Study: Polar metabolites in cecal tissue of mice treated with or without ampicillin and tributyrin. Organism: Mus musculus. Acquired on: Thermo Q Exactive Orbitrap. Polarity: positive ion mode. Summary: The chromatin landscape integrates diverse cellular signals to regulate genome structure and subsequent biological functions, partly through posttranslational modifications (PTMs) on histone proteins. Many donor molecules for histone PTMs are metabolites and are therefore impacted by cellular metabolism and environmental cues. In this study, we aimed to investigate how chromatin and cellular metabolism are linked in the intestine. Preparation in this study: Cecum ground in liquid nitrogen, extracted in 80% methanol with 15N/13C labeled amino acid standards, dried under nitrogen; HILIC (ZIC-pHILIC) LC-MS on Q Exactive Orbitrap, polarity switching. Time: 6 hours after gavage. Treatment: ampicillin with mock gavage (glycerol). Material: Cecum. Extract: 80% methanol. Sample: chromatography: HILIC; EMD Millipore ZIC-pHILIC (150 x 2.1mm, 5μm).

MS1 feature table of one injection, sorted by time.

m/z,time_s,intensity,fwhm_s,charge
320.109,1063,5.6e4,18,-
203.007,1063,4.7e4,68,-
277.103,1065,2.1e5,16,-
164.930,1065,4.4e4,43,-
61.053,1067,2.0e5,14,-
851.264,1067,3.6e5,19,1
846.308,1067,3.2e5,18,1
310.169,1069,1.8e5,25,-
242.990,1069,1.2e5,16,-
222.061,1069,7.3e4,16,-
867.237,1069,1.6e5,18,1
90.055,1071,5.2e5,20,1
130.159,1071,3.9e5,177,-
227.016,1071,4.9e4,16,-
153.033,1071,4.7e4,68,-
655.170,1071,4.9e4,14,1
144.048,1073,4.6e5,214,-
263.087,1073,4.2e5,14,1
301.043,1073,1.1e5,16,-
285.069,1073,9.0e4,16,-
187.000,1073,4.7e4,21,-
349.160,1073,4.4e4,19,-
291.083,1075,9.5e4,14,-
537.100,1075,2.2e5,18,2
746.098,1075,8.5e4,16,1
260.148,1077,1.1e5,29,2
329.038,1077,7.7e4,14,-
191.139,1079,3.3e5,21,1
106.086,1079,2.3e5,42,-
139.098,1079,2.2e5,27,-
253.133,1079,7.6e4,40,-
144.927,1079,6.5e4,35,-
330.093,1079,5.2e4,16,-
134.045,1079,4.8e4,16,-
61.040,1080,2.8e5,21,-
151.035,1080,2.6e5,112,1
167.013,1080,2.3e5,83,-
249.072,1080,1.5e5,14,-
72.982,1080,1.4e5,15,-
180.904,1080,7.4e4,29,-
